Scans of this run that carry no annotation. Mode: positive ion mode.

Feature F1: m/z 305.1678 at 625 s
303.139: 999; 303.100: 701; 258.138: 337; 165.973: 331; 103.073: 304; 112.866: 304; 236.977: 291; 301.159: 291; 231.100: 284; 108.081: 271; 224.112: 258; 302.130: 258; 175.061: 251; 172.106: 245

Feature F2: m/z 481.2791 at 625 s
479.262: 999; 331.194: 866; 479.132: 839; 478.788: 733; 479.764: 599; 311.301: 586; 427.066: 586; 408.748: 573; 255.975: 546; 358.926: 546; 288.195: 533; 426.269: 533; 462.508: 519; 195.094: 493

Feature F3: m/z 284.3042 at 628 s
186.052: 999; 175.060: 682; 104.925: 254; 107.012: 250; 176.069: 250; 229.240: 245; 146.060: 227; 277.833: 227; 266.279: 223; 177.115: 205; 239.148: 201; 240.149: 196; 265.863: 192; 185.922: 187

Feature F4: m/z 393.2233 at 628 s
257.071: 999; 373.223: 955; 149.020: 890; 169.819: 869; 223.121: 869; 383.163: 869; 265.960: 847; 391.188: 847; 391.275: 847; 226.960: 825; 358.745: 825; 350.983: 803

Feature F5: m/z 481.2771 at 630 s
442.309: 999; 479.768: 830; 226.956: 717; 479.280: 704; 238.907: 676; 451.187: 676; 238.044: 662; 405.880: 662; 474.197: 662; 216.092: 619; 443.013: 619; 163.944: 605; 413.265: 605; 317.085: 577

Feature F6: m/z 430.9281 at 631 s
226.951: 999; 429.323: 267; 158.966: 222; 429.254: 133; 227.953: 92; 74.000: 85; 381.075: 78; 429.214: 78; 298.029: 77; 253.061: 75; 305.268: 73; 149.042: 72; 415.262: 70; 122.103: 67

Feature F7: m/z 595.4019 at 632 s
217.100: 999; 226.948: 952; 525.296: 856; 579.485: 725; 281.246: 714; 331.183: 618; 471.260: 535; 395.204: 512; 513.226: 512; 362.876: 500; 429.285: 500; 509.267: 500; 593.340: 500; 288.138: 487

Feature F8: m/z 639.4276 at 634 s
283.267: 999; 297.710: 797; 281.316: 666; 135.005: 631; 271.158: 631; 569.295: 619; 437.228: 607; 513.262: 607; 637.404: 607; 569.329: 583; 231.100: 571; 515.898: 571; 603.465: 559; 162.942: 547

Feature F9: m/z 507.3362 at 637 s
505.288: 999; 304.973: 805; 355.223: 708; 392.205: 694; 226.953: 652; 171.061: 638; 169.043: 624; 441.315: 611; 499.402: 611; 374.867: 597; 504.325: 597; 230.106: 582; 488.247: 582; 505.324: 582

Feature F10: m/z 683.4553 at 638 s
226.952: 999; 681.908: 540; 333.966: 467; 681.359: 467; 301.135: 437; 613.337: 423; 441.311: 408; 681.409: 394; 553.452: 379; 614.192: 379; 322.197: 372; 679.464: 365; 498.902: 357; 617.498: 357

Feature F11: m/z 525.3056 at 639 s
522.599: 999; 148.891: 659; 226.951: 582; 289.189: 560; 334.963: 560; 68.952: 549; 265.960: 538; 523.315: 527; 522.326: 516; 320.855: 494; 453.137: 494; 523.609: 483; 270.283: 472; 522.258: 450

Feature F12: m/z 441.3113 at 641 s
438.235: 999; 371.158: 677; 439.337: 621; 438.793: 599; 315.158: 566; 373.223: 544; 385.265: 544; 261.183: 533; 387.130: 533; 217.105: 522; 328.848: 522; 437.244: 511; 275.117: 488; 405.295: 488

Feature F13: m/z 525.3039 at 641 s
522.314: 999; 522.609: 999; 492.317: 965; 477.939: 849; 375.190: 799; 357.183: 766; 226.954: 749; 272.328: 733; 388.843: 733; 455.253: 733; 523.348: 733; 323.104: 716; 523.463: 716; 286.128: 699

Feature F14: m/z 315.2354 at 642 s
313.208: 999; 175.062: 731; 313.354: 677; 177.079: 404; 228.954: 267; 292.909: 267; 257.179: 262; 313.156: 262; 144.824: 257; 188.066: 257; 296.301: 257; 142.936: 251; 186.835: 251; 154.068: 246

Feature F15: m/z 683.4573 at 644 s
681.314: 999; 137.107: 788; 680.452: 741; 445.911: 635; 226.954: 611; 595.529: 587; 609.982: 576; 158.966: 564; 309.198: 564; 472.915: 564; 331.002: 552; 349.188: 552; 595.907: 541; 650.415: 541

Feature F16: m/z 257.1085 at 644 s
175.062: 999; 188.072: 734; 97.106: 391; 63.981: 373; 255.124: 265; 255.189: 265; 187.055: 247; 176.067: 235; 158.054: 229; 226.956: 229; 141.077: 217

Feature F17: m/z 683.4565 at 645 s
226.952: 999; 665.371: 540; 529.891: 531; 614.319: 522; 660.106: 522; 681.428: 486; 613.335: 477; 218.941: 459; 575.492: 450; 103.040: 432; 142.062: 432; 265.966: 432; 626.351: 432; 597.326: 423

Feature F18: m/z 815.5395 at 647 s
441.296: 999; 226.950: 817; 355.005: 437; 394.265: 415; 469.924: 394; 542.943: 372; 582.377: 372; 680.907: 372; 363.927: 365; 382.051: 357; 266.042: 350; 543.935: 350; 150.974: 335; 644.538: 335

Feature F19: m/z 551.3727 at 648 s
481.264: 999; 127.035: 804; 441.293: 585; 260.117: 536; 283.091: 487; 488.981: 471; 163.033: 447; 188.066: 447; 310.116: 406; 362.940: 398; 531.409: 398; 417.190: 390; 158.965: 382; 549.294: 382

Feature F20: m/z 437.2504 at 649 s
435.219: 999; 371.184: 529; 135.002: 500; 149.025: 460; 161.098: 460; 257.020: 460; 320.865: 460; 295.167: 431; 190.901: 421; 434.872: 392; 434.209: 382; 435.287: 382; 322.035: 372; 434.267: 372

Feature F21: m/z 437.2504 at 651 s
435.224: 999; 251.055: 810; 432.469: 767; 243.984: 752; 410.245: 752; 430.922: 752; 184.892: 709; 279.114: 695; 369.045: 680; 133.085: 651; 349.177: 637; 45.916: 622; 210.935: 622; 245.793: 608

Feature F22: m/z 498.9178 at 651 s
226.951: 999; 158.963: 276; 497.236: 146; 294.942: 130; 496.551: 87; 208.184: 86; 464.280: 86; 122.097: 84; 441.290: 81; 227.949: 80; 463.272: 77; 353.286: 75; 363.937: 74; 364.226: 74

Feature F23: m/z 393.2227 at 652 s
125.104: 999; 391.145: 902; 302.895: 886; 218.918: 741; 226.947: 741; 390.901: 693; 150.027: 677; 391.118: 661; 190.969: 644; 197.972: 644; 129.985: 628; 173.225: 612; 59.083: 580; 167.031: 580

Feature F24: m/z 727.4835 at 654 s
685.437: 999; 441.309: 685; 725.412: 656; 294.275: 549; 226.952: 542; 590.510: 492; 305.157: 442; 208.047: 428; 215.108: 414; 184.074: 371; 591.531: 371; 688.412: 371; 724.568: 364; 331.230: 350

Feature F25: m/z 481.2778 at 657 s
441.298: 999; 442.299: 308; 479.264: 167; 479.773: 130; 226.951: 109; 436.035: 109; 446.786: 109; 390.029: 103; 441.022: 103; 478.388: 99; 408.447: 93; 416.256: 90; 149.018: 86; 268.987: 86

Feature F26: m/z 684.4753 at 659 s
521.456: 999; 613.341: 691; 641.418: 691; 265.968: 572; 164.008: 484; 522.456: 465; 682.419: 465; 226.953: 459; 681.472: 408; 682.143: 408; 614.355: 402; 158.972: 377; 364.242: 358; 650.295: 339

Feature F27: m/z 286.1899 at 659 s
175.063: 999; 186.053: 246; 146.060: 179; 188.072: 143; 187.058: 115; 217.156: 98; 176.071: 95; 243.882: 91; 284.339: 88; 202.090: 84; 90.080: 83; 203.088: 79; 217.103: 78; 161.053: 76

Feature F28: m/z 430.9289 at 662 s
226.952: 999; 429.314: 127; 415.240: 104; 158.962: 96; 429.243: 90; 415.265: 78; 133.086: 74; 294.205: 57; 213.245: 56; 428.725: 56; 429.149: 56; 76.946: 54; 149.028: 54; 247.096: 54

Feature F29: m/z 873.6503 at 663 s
441.298: 999; 455.312: 639; 456.317: 425; 226.954: 365; 265.964: 260; 362.925: 169; 354.196: 95; 260.306: 90; 314.314: 90; 441.344: 90; 871.449: 88; 674.928: 86; 564.927: 83; 171.007: 79

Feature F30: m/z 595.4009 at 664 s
347.184: 999; 438.960: 999; 525.293: 982; 526.307: 982; 593.521: 982; 174.083: 949; 441.294: 932; 525.341: 932; 593.339: 932; 571.058: 899; 127.034: 833; 171.067: 833; 156.075: 816; 253.064: 816

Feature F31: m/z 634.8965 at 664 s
362.923: 999; 226.951: 685; 158.965: 553; 430.910: 362; 569.314: 346; 498.894: 172; 245.727: 149; 598.407: 149; 421.198: 132; 307.110: 130; 320.877: 128; 429.895: 125; 496.443: 123; 270.012: 121

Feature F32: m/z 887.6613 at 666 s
455.312: 999; 456.314: 263; 469.296: 135; 816.493: 81; 150.979: 70; 270.986: 70; 884.616: 70; 265.963: 68; 454.172: 68; 464.933: 67; 363.953: 64; 362.927: 63; 336.951: 61; 818.580: 60

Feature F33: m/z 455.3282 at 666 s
161.010: 999; 294.925: 822; 424.787: 789; 440.417: 773; 453.807: 757; 390.957: 741; 388.957: 709; 320.877: 693; 127.109: 677; 317.280: 677; 367.095: 677; 433.355: 677; 300.131: 644; 315.175: 644

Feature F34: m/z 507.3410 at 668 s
505.336: 999; 441.289: 887; 438.233: 631; 383.205: 599; 437.239: 568; 386.664: 504; 442.782: 416; 338.965: 408; 199.223: 392; 491.434: 384; 433.731: 376; 295.940: 360; 136.000: 352; 171.053: 352

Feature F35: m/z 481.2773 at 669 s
441.296: 999; 442.298: 417; 479.282: 246; 210.112: 200; 479.218: 188; 169.081: 175; 276.940: 175; 333.206: 171; 125.131: 168; 289.182: 165; 414.272: 165; 127.151: 158; 141.160: 155; 158.969: 155

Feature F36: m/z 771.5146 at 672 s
226.950: 999; 498.900: 297; 195.002: 273; 362.931: 235; 430.918: 217; 566.881: 183; 706.440: 178; 499.904: 140; 634.876: 134; 702.844: 134; 129.987: 109; 769.697: 103; 768.006: 98; 454.927: 90

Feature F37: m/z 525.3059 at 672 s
455.312: 999; 456.336: 465; 522.597: 395; 457.213: 352; 441.152: 310; 452.816: 304; 455.245: 288; 523.018: 288; 121.063: 272; 490.463: 272; 182.966: 267; 522.187: 267; 522.452: 267; 523.258: 262

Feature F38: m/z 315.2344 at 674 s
313.210: 999; 188.068: 611; 295.069: 414; 204.777: 394; 175.065: 388; 163.102: 381; 261.055: 342; 186.050: 329; 177.051: 315; 188.045: 309; 221.938: 309; 212.090: 302; 188.979: 283; 125.862: 276

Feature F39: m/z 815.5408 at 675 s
266.042: 999; 577.521: 849; 270.977: 729; 158.963: 689; 185.993: 680; 455.318: 660; 506.255: 599; 187.143: 520; 385.200: 520; 214.108: 510; 300.176: 500; 679.168: 500; 159.964: 489; 226.950: 489

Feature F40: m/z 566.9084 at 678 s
226.951: 999; 430.915: 595; 362.925: 570; 158.960: 404; 294.941: 318; 564.602: 204; 565.340: 200; 565.270: 185; 565.373: 185; 141.061: 173; 312.330: 173; 149.832: 170; 440.328: 170; 413.204: 166

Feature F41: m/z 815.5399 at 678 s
226.950: 999; 158.970: 666; 455.314: 636; 813.499: 613; 577.515: 552; 542.913: 500; 204.998: 462; 732.450: 416; 444.966: 393; 244.055: 386; 129.984: 371; 474.942: 371; 135.004: 363; 430.921: 363

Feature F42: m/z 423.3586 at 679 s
392.398: 999; 216.922: 978; 420.273: 958; 323.340: 897; 210.158: 876; 384.298: 856; 275.156: 836; 297.287: 816; 355.238: 816; 239.157: 775; 340.789: 775; 421.300: 775; 294.932: 754; 315.927: 734

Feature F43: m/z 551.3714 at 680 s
508.547: 999; 270.185: 790; 481.265: 757; 482.266: 515; 333.726: 467; 451.267: 467; 548.401: 459; 158.961: 451; 549.545: 451; 179.205: 443; 442.327: 435; 458.541: 427; 519.329: 427; 345.240: 419

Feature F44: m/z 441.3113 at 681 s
438.239: 999; 439.230: 991; 135.099: 463; 230.812: 455; 166.094: 447; 435.869: 439; 328.365: 414; 291.722: 390; 292.977: 390; 82.049: 365; 213.105: 357; 422.821: 357; 257.106: 349; 108.873: 333

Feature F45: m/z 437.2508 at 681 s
435.207: 999; 434.209: 937; 226.945: 913; 397.181: 752; 351.017: 654; 196.001: 642; 185.115: 592; 229.961: 592; 347.967: 592; 366.737: 592; 294.123: 555; 173.079: 543; 266.025: 530; 434.739: 518

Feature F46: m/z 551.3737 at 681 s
508.541: 999; 270.185: 933; 481.262: 761; 540.844: 483; 549.333: 483; 417.739: 458; 383.156: 442; 226.972: 434; 159.823: 426; 159.074: 418; 77.958: 401; 209.116: 393; 327.209: 385; 311.164: 376

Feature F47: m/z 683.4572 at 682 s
547.466: 999; 226.951: 808; 164.004: 656; 597.326: 534; 448.141: 511; 171.108: 435; 158.961: 419; 522.494: 412; 531.487: 404; 197.969: 397; 438.302: 397; 271.000: 389; 521.462: 389; 637.610: 389

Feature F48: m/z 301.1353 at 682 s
299.216: 999; 176.086: 895; 135.009: 844; 283.172: 809; 299.050: 809; 175.063: 775; 154.080: 758; 298.204: 741; 134.017: 723; 147.066: 723; 299.115: 706; 165.013: 672; 299.128: 672; 172.070: 655

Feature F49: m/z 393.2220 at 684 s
120.988: 999; 391.188: 927; 226.956: 828; 322.257: 799; 174.939: 785; 362.186: 770; 389.734: 742; 189.083: 728; 325.062: 728; 199.175: 699; 307.972: 685; 136.019: 656; 186.123: 642; 313.168: 642

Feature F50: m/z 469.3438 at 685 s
265.961: 999; 129.989: 713; 427.275: 663; 226.952: 604; 467.776: 470; 467.367: 436; 67.039: 428; 347.417: 403; 432.311: 386; 380.981: 361; 195.130: 353; 403.123: 353; 425.254: 353; 193.090: 336

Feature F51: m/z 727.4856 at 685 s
685.427: 999; 226.947: 582; 589.520: 367; 686.447: 322; 591.530: 252; 725.808: 252; 228.966: 248; 478.227: 244; 95.087: 219; 120.988: 219; 120.962: 215; 134.044: 211; 683.416: 211; 164.011: 202

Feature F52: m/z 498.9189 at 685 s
226.951: 999; 158.964: 359; 455.314: 249; 362.930: 222; 227.954: 199; 294.939: 162; 497.379: 137; 465.245: 118; 297.091: 106; 315.157: 106; 175.018: 102; 159.969: 98; 231.084: 98; 496.298: 98

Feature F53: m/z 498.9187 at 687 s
226.950: 999; 362.924: 260; 227.952: 166; 158.964: 148; 294.941: 99; 455.318: 94; 456.312: 92; 160.969: 81; 175.014: 70; 228.957: 66; 184.887: 63; 206.931: 63; 496.330: 63; 497.380: 60

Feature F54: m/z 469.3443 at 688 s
467.099: 999; 265.961: 367; 158.962: 187; 258.899: 129; 439.427: 122; 266.922: 118; 283.185: 118; 289.260: 104; 200.949: 99; 219.101: 97; 467.411: 95; 349.925: 93; 466.328: 91; 337.272: 89

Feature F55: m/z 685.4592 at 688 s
683.435: 999; 547.472: 746; 226.954: 166; 237.221: 135; 548.477: 131; 265.959: 112; 481.304: 110; 426.375: 105; 289.243: 103; 331.136: 103; 453.934: 101; 211.204: 97; 650.223: 97; 120.973: 95

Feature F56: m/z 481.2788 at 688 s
441.297: 999; 442.300: 571; 479.306: 476; 479.372: 444; 141.129: 436; 412.178: 436; 228.133: 412; 441.056: 396; 216.927: 389; 237.106: 373; 226.969: 365; 442.749: 357; 478.162: 357; 478.235: 357

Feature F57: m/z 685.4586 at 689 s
683.434: 999; 547.473: 464; 548.478: 135; 226.952: 87; 681.551: 72; 362.916: 71; 682.644: 67; 566.893: 63; 665.462: 56; 681.986: 53; 99.083: 52; 430.919: 50; 549.484: 50; 481.754: 49

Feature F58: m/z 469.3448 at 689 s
467.102: 999; 265.969: 313; 467.368: 229; 198.003: 162; 145.056: 146; 130.989: 140; 299.246: 135; 257.824: 132; 129.988: 127; 467.221: 127; 301.094: 124; 467.777: 124; 264.923: 121; 427.339: 119

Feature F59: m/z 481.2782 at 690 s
441.293: 999; 315.906: 378; 471.697: 367; 398.158: 349; 275.929: 337; 383.078: 331; 142.136: 319; 292.253: 313; 325.897: 313; 442.295: 290; 478.153: 290; 171.007: 272; 228.130: 266; 245.223: 260

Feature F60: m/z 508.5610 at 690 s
469.330: 999; 438.248: 500; 437.243: 476; 441.298: 429; 327.220: 405; 470.334: 400; 236.985: 329; 107.970: 323; 107.013: 311; 372.986: 294; 268.305: 288; 304.973: 282; 200.951: 270; 308.912: 270

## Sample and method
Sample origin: Pseudomonas
Mass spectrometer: maXis
Preparation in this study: Bacterial cultures extracted with ethyl acetate or methanol; LC-MS on a maXis qTOF.
This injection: extract: methanol
Dataset: Pseudomonas Isolates HumanLung CF
